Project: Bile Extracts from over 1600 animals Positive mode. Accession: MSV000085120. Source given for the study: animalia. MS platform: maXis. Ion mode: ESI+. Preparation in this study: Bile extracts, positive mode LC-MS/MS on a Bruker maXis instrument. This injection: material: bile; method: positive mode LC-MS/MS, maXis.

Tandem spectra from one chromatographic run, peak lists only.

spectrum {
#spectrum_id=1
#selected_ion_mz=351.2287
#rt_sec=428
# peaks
105.0686 6%,
111.0611 5%,
125.0028 13%,
137.0485 6%,
149.1209 6%,
159.1205 7%,
184.0444 8%,
184.0750 100%,
189.1528 7%,
236.2365 10%,
264.2660 49%,
265.2738 13%,
311.1080 6%,
315.2924 6%,
349.2082 13%
}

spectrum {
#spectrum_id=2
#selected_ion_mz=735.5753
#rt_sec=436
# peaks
167.0696 4%,
184.0751 72%,
185.0853 4%,
264.2672 11%,
349.2097 16%,
379.2788 100%,
380.2781 20%,
556.4638 7%
}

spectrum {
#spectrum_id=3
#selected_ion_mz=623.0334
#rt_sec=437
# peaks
125.9921 5%,
184.0708 6%,
269.9405 6%,
287.9389 5%,
289.9426 5%,
290.9247 5%,
291.9413 6%,
331.9509 16%,
343.1930 4%,
351.9583 6%,
353.9582 9%,
373.9700 6%,
391.9769 5%,
393.9727 24%,
413.9786 19%,
415.9684 17%,
455.9883 20%,
457.9864 7%,
475.9920 24%,
477.9891 40%,
478.9804 5%,
519.2765 5%,
537.2888 6%,
540.0068 88%,
541.0149 12%,
558.0181 35%,
621.3986 6%,
623.0311 100%
}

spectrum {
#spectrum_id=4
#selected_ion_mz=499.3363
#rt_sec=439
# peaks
104.1095 15%,
140.0715 11%,
147.1208 5%,
149.1324 4%,
154.0504 4%,
158.1071 8%,
159.1250 6%,
177.0933 5%,
184.0744 100%,
185.0736 11%,
465.3065 7%,
478.4955 6%,
496.3442 5%,
497.2352 6%,
497.3505 8%,
499.3356 45%
}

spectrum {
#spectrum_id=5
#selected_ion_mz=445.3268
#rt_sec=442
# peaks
109.1054 6%,
137.0473 4%,
137.0844 4%,
149.0974 35%,
151.1149 9%,
157.0901 5%,
161.1291 5%,
163.1148 4%,
173.1327 7%,
175.1196 5%,
179.1064 100%,
180.0727 5%,
180.1103 22%,
184.0749 8%,
445.3252 65%
}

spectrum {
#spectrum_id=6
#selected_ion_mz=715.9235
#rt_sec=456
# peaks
126.0562 11%,
138.0560 10%,
144.0671 13%,
168.0648 6%,
184.0740 100%,
186.0769 29%,
204.0872 54%,
205.0884 6%,
264.2674 35%,
265.2704 7%,
282.2768 5%,
502.4991 5%,
520.5077 20%,
521.5114 8%
}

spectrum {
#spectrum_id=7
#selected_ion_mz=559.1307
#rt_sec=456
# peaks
126.0225 7%,
161.1317 4%,
165.0923 3%,
223.0625 9%,
224.0631 5%,
225.0581 11%,
226.0476 5%,
227.0386 12%,
228.0461 3%,
285.0093 4%,
286.0086 4%,
287.0095 6%,
288.0030 3%,
299.0627 8%,
300.0598 7%,
301.0627 13%,
302.0612 5%,
305.0248 3%,
355.0670 5%,
356.0741 5%,
357.0653 8%,
358.0630 6%,
375.0753 3%,
504.2769 3%,
504.3110 6%,
522.3362 3%,
557.4891 6%,
559.1294 100%
}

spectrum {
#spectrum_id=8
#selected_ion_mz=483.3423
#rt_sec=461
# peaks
95.0863 1%,
121.1032 1%,
125.0001 2%,
137.0463 1%,
146.0587 2%,
184.0739 6%,
221.1081 1%,
274.1550 2%,
305.1571 2%,
308.2913 1%,
341.3056 5%,
342.3073 2%,
466.3359 2%,
481.3234 3%,
481.3633 3%,
483.3428 100%
}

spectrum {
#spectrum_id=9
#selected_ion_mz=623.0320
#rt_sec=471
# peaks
287.9455 7%,
289.9418 7%,
291.9400 5%,
329.9549 5%,
331.9528 10%,
349.9622 5%,
351.9651 5%,
352.9447 6%,
354.9362 5%,
391.9555 6%,
393.9620 24%,
395.9633 8%,
413.9780 15%,
415.9720 18%,
455.9868 22%,
457.9809 7%,
475.9315 5%,
475.9990 21%,
477.9883 36%,
521.3032 5%,
539.3115 9%,
540.0048 100%,
540.9687 5%,
541.0096 12%,
558.0164 28%,
559.0156 7%,
621.4304 6%,
623.0333 99%
}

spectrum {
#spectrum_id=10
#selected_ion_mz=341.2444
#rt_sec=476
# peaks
125.0026 17%,
184.0741 100%,
185.0776 16%,
236.2369 23%,
237.2406 28%,
238.2467 5%,
265.2691 12%
}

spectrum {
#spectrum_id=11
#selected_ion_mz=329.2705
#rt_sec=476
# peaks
124.9993 8%,
184.0751 100%,
185.0773 9%,
236.2389 57%,
237.2408 9%,
264.2670 13%,
327.0774 13%
}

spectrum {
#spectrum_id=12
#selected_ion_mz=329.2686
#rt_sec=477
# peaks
104.1082 4%,
111.0849 4%,
125.0011 8%,
154.0764 9%,
163.1320 5%,
184.0745 100%,
185.0737 8%,
188.1733 5%,
208.2072 7%,
229.1016 5%,
233.0384 8%,
236.2380 55%,
237.2299 10%,
251.0624 5%,
264.2600 6%,
286.2840 13%,
327.0733 31%,
327.2787 17%,
327.3311 4%
}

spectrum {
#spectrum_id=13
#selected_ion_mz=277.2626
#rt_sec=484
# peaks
95.0655 13%,
107.0458 3%,
111.0595 4%,
123.0988 4%,
128.0688 3%,
135.0785 4%,
136.1035 4%,
149.0200 3%,
155.9656 3%,
175.1137 4%,
191.0917 3%,
192.0890 4%,
197.2357 3%,
205.1081 4%,
233.1390 3%,
277.2629 100%
}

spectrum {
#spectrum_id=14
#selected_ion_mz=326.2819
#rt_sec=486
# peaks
124.9878 2%,
143.0723 4%,
144.0823 8%,
152.0612 4%,
153.0736 2%,
156.0893 2%,
168.0322 1%,
184.0347 2%,
184.0736 14%,
187.1402 2%,
198.1209 2%,
208.2019 3%,
215.0090 2%,
228.0938 2%,
233.0349 8%,
235.9310 2%,
236.2338 6%,
247.1015 1%,
251.0288 1%,
252.0463 2%,
256.2650 2%,
264.2658 2%,
326.2815 100%
}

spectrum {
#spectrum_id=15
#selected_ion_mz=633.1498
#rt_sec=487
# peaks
167.0587 2%,
199.0280 3%,
223.0626 8%,
224.0650 6%,
225.0485 9%,
226.0264 2%,
227.0493 3%,
264.2728 3%,
284.9967 3%,
286.0145 3%,
287.0116 5%,
289.0043 2%,
299.0612 9%,
300.0612 4%,
301.0584 6%,
305.0099 3%,
355.0674 3%,
356.0671 5%,
357.0124 2%,
357.0658 10%,
358.0641 3%,
359.0233 2%,
360.0337 4%,
361.0237 5%,
373.0954 2%,
630.4193 2%,
631.4716 2%,
633.1499 100%
}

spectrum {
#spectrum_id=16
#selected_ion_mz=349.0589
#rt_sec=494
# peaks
121.0874 4%,
125.0022 14%,
133.1062 5%,
149.1356 4%,
184.0751 100%,
185.0783 7%,
262.2527 36%,
263.2494 5%
}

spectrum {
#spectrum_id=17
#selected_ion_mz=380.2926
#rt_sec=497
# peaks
95.0894 3%,
109.0995 2%,
130.0637 3%,
143.0719 4%,
151.0398 1%,
154.0704 1%,
156.0825 5%,
167.0836 2%,
168.0528 2%,
168.0789 6%,
169.0858 2%,
182.0996 6%,
183.0620 7%,
184.0484 2%,
184.0768 16%,
196.0752 4%,
197.0735 6%,
198.0972 2%,
199.0812 2%,
211.0921 3%,
236.2319 2%,
254.1412 1%,
297.2319 5%,
318.2845 3%,
352.3025 10%,
353.3080 4%,
378.3080 3%,
380.2928 100%
}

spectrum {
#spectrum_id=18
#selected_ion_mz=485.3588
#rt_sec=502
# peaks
104.0901 5%,
109.1055 10%,
120.0842 8%,
184.0671 7%,
200.9948 7%,
236.2285 5%,
250.2473 7%,
257.2172 5%,
341.3038 7%,
427.3088 11%,
469.3821 5%,
483.3548 8%,
485.3622 100%
}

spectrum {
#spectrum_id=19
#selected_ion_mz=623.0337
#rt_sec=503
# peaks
125.9887 6%,
220.0301 6%,
248.0185 8%,
254.9249 5%,
269.9347 6%,
274.9400 6%,
287.9482 5%,
289.9336 5%,
291.9450 8%,
309.9529 6%,
331.9474 9%,
351.9590 8%,
353.9583 6%,
373.9674 8%,
391.9722 5%,
393.9188 5%,
393.9667 19%,
413.9809 9%,
415.9725 12%,
427.3118 5%,
455.9913 21%,
457.9818 9%,
475.9933 22%,
477.9865 35%,
540.0038 100%,
541.0053 8%,
558.0210 27%,
623.0353 84%
}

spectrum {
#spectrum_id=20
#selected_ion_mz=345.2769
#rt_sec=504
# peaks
125.0014 14%,
184.0746 100%,
185.0785 7%,
250.2504 56%,
251.2572 11%
}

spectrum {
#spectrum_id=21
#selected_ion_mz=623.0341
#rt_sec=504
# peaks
220.0258 7%,
248.0197 10%,
269.9404 7%,
274.9309 6%,
287.9450 8%,
289.9418 8%,
290.9326 7%,
291.9413 6%,
331.9487 10%,
351.9565 8%,
352.9466 7%,
353.9532 9%,
373.9555 7%,
391.9722 8%,
393.9689 21%,
395.9694 6%,
413.9698 12%,
414.9543 6%,
415.9712 12%,
427.3123 6%,
455.9861 22%,
475.9929 23%,
477.9918 41%,
498.4018 6%,
540.0091 100%,
541.0004 12%,
558.0157 24%,
623.0275 100%
}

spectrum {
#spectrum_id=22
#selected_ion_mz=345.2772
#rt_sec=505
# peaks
125.0008 15%,
184.0734 100%,
185.0759 13%,
222.2259 6%,
250.2524 54%,
251.2546 11%
}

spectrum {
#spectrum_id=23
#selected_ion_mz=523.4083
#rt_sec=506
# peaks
98.9821 6%,
104.1133 9%,
109.1057 4%,
110.0760 4%,
156.0202 4%,
181.0313 4%,
184.0330 5%,
184.0731 90%,
185.0759 11%,
209.0724 5%,
254.2846 14%,
264.2722 5%,
265.2586 5%,
268.2910 6%,
269.2969 5%,
270.9017 4%,
282.2722 6%,
284.2882 9%,
341.3007 10%,
395.7207 4%,
446.3930 4%,
505.4060 21%,
506.3722 7%,
506.3965 8%,
520.5421 8%,
521.3710 6%,
521.5657 5%,
523.4098 100%
}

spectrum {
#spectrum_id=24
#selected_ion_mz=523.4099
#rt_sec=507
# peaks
104.1107 8%,
109.1091 7%,
125.0037 4%,
144.9217 4%,
182.1702 3%,
184.0741 46%,
184.8573 4%,
184.8853 4%,
185.0710 5%,
186.0520 4%,
204.1442 4%,
222.2212 6%,
223.2154 4%,
225.0768 5%,
252.2770 4%,
254.2301 3%,
264.2781 4%,
268.2743 4%,
268.3052 3%,
283.2924 3%,
284.2913 7%,
341.3051 4%,
342.2869 4%,
505.3880 9%,
506.3387 4%,
506.3820 4%,
520.3928 4%,
523.4103 100%
}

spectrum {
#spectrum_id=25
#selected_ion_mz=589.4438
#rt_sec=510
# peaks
111.0448 3%,
114.0675 4%,
125.9983 3%,
127.0413 3%,
171.0661 8%,
184.0781 4%,
241.0807 5%,
243.1228 4%,
250.1725 11%,
251.1844 5%,
264.2562 4%,
337.1560 6%,
345.2790 3%,
391.2139 2%,
463.2574 3%,
463.3062 6%,
464.2531 3%,
503.2942 2%,
523.4008 3%,
558.5173 3%,
559.5099 3%,
572.5428 3%,
586.5607 3%,
587.4238 3%,
587.5200 3%,
587.5781 3%,
589.4422 100%
}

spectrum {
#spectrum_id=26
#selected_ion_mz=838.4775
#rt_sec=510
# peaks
146.9883 4%,
159.1202 3%,
184.0717 53%,
185.0809 3%,
215.1523 4%,
215.1805 3%,
226.9503 4%,
286.9854 4%,
305.9778 5%,
318.2317 3%,
448.2469 3%,
516.4691 3%,
528.4711 11%,
574.4892 8%,
633.6158 3%,
638.4492 4%,
639.4550 3%,
652.4676 7%,
652.5608 6%,
653.5398 4%,
711.5563 3%,
712.5374 3%,
718.4733 5%,
718.5261 9%,
719.5370 4%,
776.6000 8%,
835.6526 3%,
838.4688 100%
}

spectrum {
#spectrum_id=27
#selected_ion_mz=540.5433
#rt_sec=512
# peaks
95.0799 1%,
137.1335 1%,
181.0777 1%,
184.0746 2%,
184.8918 1%,
200.9512 3%,
256.2669 2%,
257.2643 2%,
282.2723 1%,
284.2838 2%,
285.3012 1%,
300.3056 2%,
311.2800 1%,
465.2212 1%,
485.2488 1%,
502.2869 1%,
518.2897 1%,
537.5468 1%,
538.5336 10%,
540.5489 100%
}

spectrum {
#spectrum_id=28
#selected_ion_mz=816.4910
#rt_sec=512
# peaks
184.0394 7%,
184.0734 78%,
185.0791 6%,
574.4625 8%,
575.4789 7%,
736.5338 100%,
737.5317 33%,
738.5421 19%
}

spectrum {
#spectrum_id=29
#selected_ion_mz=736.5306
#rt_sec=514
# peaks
149.0251 5%,
184.0758 100%,
185.0776 8%,
186.0846 5%,
200.9510 6%,
207.0685 4%,
213.1707 5%,
214.0885 12%,
221.1341 5%,
275.1589 5%,
324.1505 4%,
409.2963 5%,
514.4586 9%,
515.8356 4%,
556.4785 7%,
556.5135 9%,
558.4538 5%,
558.4965 7%,
574.4879 5%,
602.3296 5%,
618.2485 6%,
653.4760 5%,
680.4906 7%,
703.5975 5%,
733.5216 13%,
733.5771 9%,
734.5260 7%,
736.5400 90%
}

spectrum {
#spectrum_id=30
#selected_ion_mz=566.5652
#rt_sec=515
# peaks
95.0897 2%,
129.0980 3%,
137.1053 3%,
143.0853 3%,
158.9551 2%,
184.0473 5%,
225.1305 3%,
226.9536 3%,
236.2243 2%,
240.2382 3%,
264.2648 3%,
265.2758 3%,
267.2584 2%,
281.1862 3%,
282.2909 2%,
283.2664 4%,
284.2701 3%,
312.3216 6%,
357.2258 3%,
416.3342 3%,
505.4838 2%,
520.5057 6%,
532.5112 3%,
550.5223 3%,
564.3364 8%,
564.5480 9%,
564.5919 9%,
566.5616 100%
}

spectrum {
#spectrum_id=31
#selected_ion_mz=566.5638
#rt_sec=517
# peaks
142.9370 4%,
158.9579 5%,
184.0687 6%,
226.9436 7%,
236.2348 7%,
252.0305 9%,
269.2236 3%,
282.1502 3%,
282.2773 4%,
288.1291 3%,
323.3102 3%,
325.3205 3%,
415.4418 3%,
441.3272 5%,
474.4951 4%,
504.4741 3%,
520.5012 8%,
524.3107 3%,
528.3060 7%,
546.5793 4%,
550.5159 8%,
564.3251 21%,
564.4244 3%,
564.5109 8%,
564.5824 21%,
566.5643 100%
}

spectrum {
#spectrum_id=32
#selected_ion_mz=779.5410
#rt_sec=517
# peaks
146.9853 5%,
151.0767 4%,
158.9676 5%,
184.0735 100%,
185.0666 9%,
297.2181 6%,
339.2903 4%,
360.3240 4%,
441.3065 8%,
443.3399 5%,
528.4785 37%,
529.4742 15%,
574.4867 4%,
594.4942 5%,
598.5570 5%,
652.4672 41%,
653.4665 18%,
662.3232 5%,
711.5163 27%,
712.5227 6%,
712.5585 8%,
713.5461 6%,
723.5475 6%,
776.5535 5%,
777.5373 5%,
777.5989 9%
}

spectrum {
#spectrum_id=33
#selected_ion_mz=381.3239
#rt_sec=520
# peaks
121.0739 1%,
126.0347 1%,
145.0779 1%,
157.0780 1%,
158.0843 4%,
159.0714 1%,
159.0964 2%,
171.0932 10%,
172.0932 2%,
173.1035 1%,
175.1154 1%,
175.1443 1%,
184.1054 1%,
185.1070 2%,
187.1292 1%,
199.1224 1%,
200.1289 1%,
213.1340 1%,
227.1510 1%,
241.1639 1%,
255.1886 1%,
269.2091 1%,
379.3065 1%,
381.3228 100%
}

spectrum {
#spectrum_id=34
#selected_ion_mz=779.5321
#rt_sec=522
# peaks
146.9822 9%,
184.0715 100%,
185.0757 9%,
195.9679 9%,
200.9181 8%,
200.9512 8%,
216.9237 5%,
226.9518 16%,
252.8760 6%,
404.0175 5%,
441.3015 7%,
502.2928 5%,
528.3441 5%,
528.4114 9%,
528.4785 29%,
529.4739 13%,
530.4042 6%,
618.2813 6%,
652.3506 7%,
652.4022 18%,
652.4622 32%,
653.4706 14%,
711.4904 9%,
711.5460 22%,
712.4931 6%,
775.5716 7%,
777.5635 7%,
777.6073 10%
}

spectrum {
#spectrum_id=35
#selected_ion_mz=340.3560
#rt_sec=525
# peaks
95.0814 5%,
102.0924 16%,
104.1031 7%,
107.0799 5%,
121.1046 5%,
125.0915 5%,
128.1068 9%,
129.0744 5%,
136.1201 6%,
138.0965 6%,
142.1172 5%,
149.1255 9%,
172.1747 6%,
184.0329 6%,
184.0713 21%,
223.0778 5%,
236.2244 6%,
256.2496 6%,
297.3335 9%,
338.3364 13%,
340.3528 100%
}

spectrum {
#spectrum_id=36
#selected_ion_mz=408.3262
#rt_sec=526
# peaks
130.0679 5%,
135.0023 3%,
137.0474 3%,
143.0790 5%,
156.0789 6%,
168.0783 4%,
171.0905 4%,
182.0996 4%,
184.0772 12%,
196.0670 3%,
199.1086 4%,
203.0714 2%,
240.0725 2%,
266.2908 3%,
323.2145 3%,
346.3268 2%,
380.3311 9%,
381.3378 5%,
382.3098 2%,
387.8762 3%,
408.3253 100%
}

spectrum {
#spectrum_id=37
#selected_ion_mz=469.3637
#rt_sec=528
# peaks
187.0887 9%,
201.0808 4%,
213.1526 4%,
294.3251 5%,
319.1188 5%,
429.3198 5%,
453.3824 5%,
469.3604 100%
}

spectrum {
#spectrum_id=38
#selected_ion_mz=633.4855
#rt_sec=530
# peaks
97.0348 6%,
183.1189 5%,
193.1481 5%,
220.0248 9%,
226.9522 27%,
264.2617 9%,
268.2664 7%,
275.1998 5%,
282.8121 7%,
294.8457 5%,
343.2184 9%,
352.2999 6%,
429.3174 19%,
430.3267 5%,
430.3555 5%,
469.3681 13%,
570.4803 8%,
612.6346 5%,
614.5740 6%,
630.4466 7%,
630.5469 9%,
631.3171 9%,
631.4626 21%,
631.5441 11%,
633.4911 100%
}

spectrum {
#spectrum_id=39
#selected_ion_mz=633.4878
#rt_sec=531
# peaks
112.0787 5%,
135.1253 4%,
145.1043 5%,
158.9619 8%,
161.0617 6%,
184.0785 7%,
220.0347 6%,
226.9488 8%,
227.7872 4%,
266.0344 5%,
345.2353 5%,
429.3202 6%,
430.3298 7%,
600.5837 7%,
614.5683 8%,
614.6280 4%,
615.4144 4%,
615.5549 5%,
630.4687 5%,
631.4091 4%,
631.4803 22%,
633.4869 100%
}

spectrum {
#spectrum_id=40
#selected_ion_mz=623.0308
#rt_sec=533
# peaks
194.1955 5%,
245.9322 5%,
247.9410 5%,
269.9415 7%,
289.9431 8%,
292.9175 5%,
311.2931 19%,
331.9509 9%,
333.9519 8%,
337.3029 5%,
340.3487 15%,
351.9619 7%,
353.9525 13%,
373.9638 6%,
393.9667 26%,
413.9731 20%,
415.9738 17%,
455.9846 18%,
457.9862 6%,
475.9998 20%,
477.9944 24%,
478.9651 7%,
540.0049 79%,
541.0087 12%,
558.0138 29%,
621.4316 11%,
621.4911 5%,
623.0280 100%
}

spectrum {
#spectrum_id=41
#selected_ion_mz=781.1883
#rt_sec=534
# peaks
167.0573 1%,
168.0623 1%,
184.0716 4%,
223.0648 2%,
224.0644 2%,
225.0469 3%,
285.0104 3%,
286.0087 1%,
287.0050 1%,
299.0616 5%,
300.0634 3%,
301.0569 3%,
355.0676 7%,
356.0700 6%,
357.0660 6%,
358.0699 2%,
359.0288 3%,
360.0305 3%,
361.0245 4%,
371.0984 2%,
372.1010 1%,
373.0922 2%,
374.0827 1%,
411.3191 1%,
429.0904 1%,
431.0838 1%,
652.4622 1%,
781.1874 100%
}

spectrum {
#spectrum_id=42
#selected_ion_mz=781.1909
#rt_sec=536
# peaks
158.9642 2%,
167.0506 3%,
184.0726 21%,
223.0596 5%,
225.0379 3%,
285.0056 3%,
299.0596 9%,
300.0647 5%,
301.0582 4%,
335.1248 3%,
355.0721 12%,
356.0727 7%,
357.0646 9%,
359.0232 5%,
359.0649 3%,
360.0265 4%,
361.0275 2%,
362.0316 3%,
373.0846 2%,
374.0894 2%,
411.3206 6%,
430.0822 3%,
431.0925 2%,
528.4809 3%,
529.4911 2%,
652.4659 5%,
711.5492 3%,
781.1894 100%
}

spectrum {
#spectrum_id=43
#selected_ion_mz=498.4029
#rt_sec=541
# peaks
176.0853 2%,
188.1190 3%,
190.0967 5%,
191.1050 25%,
192.1099 5%,
204.1144 3%,
205.1186 2%,
219.1028 2%,
220.1061 2%,
470.3064 2%,
470.4092 31%,
471.4096 9%,
498.4035 100%
}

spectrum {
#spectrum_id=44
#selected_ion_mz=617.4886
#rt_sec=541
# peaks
109.0960 3%,
134.1004 3%,
135.0081 4%,
157.1036 2%,
164.9234 3%,
216.9153 3%,
226.9500 3%,
235.1663 2%,
242.8059 2%,
264.2689 2%,
274.9336 3%,
337.3018 2%,
413.9777 3%,
415.9671 3%,
475.8769 2%,
475.9802 3%,
480.3681 3%,
539.9886 4%,
553.2899 4%,
557.9921 2%,
584.5543 2%,
587.5421 2%,
614.5181 3%,
615.3579 3%,
615.4212 4%,
615.4547 7%,
615.6089 5%,
617.4858 100%
}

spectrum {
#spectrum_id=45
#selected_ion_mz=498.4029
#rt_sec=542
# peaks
158.9669 2%,
176.0811 2%,
188.1184 2%,
190.0974 7%,
191.1059 27%,
192.1096 6%,
204.1132 3%,
205.1203 2%,
219.0989 2%,
220.1112 4%,
470.4090 37%,
471.4109 11%,
498.4036 100%
}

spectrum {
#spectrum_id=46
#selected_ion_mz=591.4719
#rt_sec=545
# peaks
112.0878 5%,
135.1188 6%,
142.9375 13%,
165.1001 4%,
184.8611 5%,
184.8882 8%,
185.8960 5%,
200.9576 6%,
216.9242 6%,
236.2485 4%,
251.0275 5%,
252.8708 6%,
252.8910 7%,
292.1268 5%,
319.2386 6%,
336.2910 5%,
421.3476 4%,
556.5037 5%,
572.3559 5%,
573.3916 6%,
573.4394 16%,
573.4710 16%,
574.4930 6%,
588.5477 7%,
589.4438 6%,
589.5432 6%,
591.4655 100%
}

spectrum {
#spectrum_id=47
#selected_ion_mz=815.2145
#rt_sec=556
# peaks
149.0460 10%,
167.0566 55%,
168.0538 8%,
184.0718 15%,
225.0407 27%,
239.0941 64%,
240.0984 16%,
241.0902 7%,
268.9710 8%,
281.0536 11%,
284.9625 6%,
285.0080 29%,
286.0121 10%,
299.0602 100%,
300.0612 24%,
301.0617 15%,
303.0178 12%,
344.9737 10%,
355.0697 93%,
356.0698 32%,
357.0630 12%,
359.0251 40%,
360.0267 16%,
361.0197 11%,
373.0859 17%,
415.0379 15%,
416.0320 7%,
418.9964 10%
}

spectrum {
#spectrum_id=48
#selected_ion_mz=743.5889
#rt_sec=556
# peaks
144.0745 6%,
146.9789 9%,
184.0733 13%,
196.1161 5%,
216.9230 7%,
259.0923 5%,
558.4717 6%,
605.5472 5%,
618.2946 7%,
723.5112 7%,
725.5225 11%,
725.5708 16%,
726.6116 9%,
740.5662 7%,
741.4456 6%,
741.5688 20%,
743.5925 100%
}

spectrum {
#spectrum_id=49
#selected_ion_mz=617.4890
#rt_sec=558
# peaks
137.0463 7%,
164.9218 6%,
175.1481 5%,
247.9433 4%,
254.0922 4%,
264.2673 23%,
265.2699 7%,
266.2765 5%,
269.9481 4%,
270.9984 4%,
282.2777 4%,
373.2838 4%,
391.7719 4%,
412.2888 6%,
413.2775 6%,
413.3203 7%,
414.3380 10%,
415.3488 4%,
415.9697 4%,
454.3760 4%,
475.9913 5%,
540.0083 8%,
548.4972 8%,
615.4753 18%,
615.6122 5%,
617.4913 100%
}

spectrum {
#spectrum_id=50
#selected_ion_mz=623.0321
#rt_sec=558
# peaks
126.9499 9%,
270.9729 7%,
290.9203 10%,
292.9252 7%,
331.9446 7%,
333.9466 10%,
353.9517 10%,
354.9422 8%,
373.9507 8%,
393.9388 11%,
393.9649 17%,
413.9940 13%,
415.9556 15%,
452.3671 10%,
455.9780 22%,
475.9904 23%,
477.9834 34%,
478.9890 7%,
539.9330 8%,
540.0032 100%,
541.0157 12%,
555.3089 21%,
556.3276 7%,
557.9020 7%,
557.9669 10%,
558.0208 13%,
619.4828 7%,
623.0366 56%
}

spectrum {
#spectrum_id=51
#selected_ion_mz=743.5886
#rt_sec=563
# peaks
146.9869 10%,
181.1008 5%,
184.0726 11%,
195.1027 6%,
359.0724 5%,
474.0548 5%,
558.4460 5%,
602.1466 5%,
683.5047 5%,
723.5810 9%,
724.5633 5%,
725.5703 22%,
726.5988 8%,
740.5507 11%,
741.4473 5%,
741.5715 35%,
741.6986 11%,
743.5920 100%
}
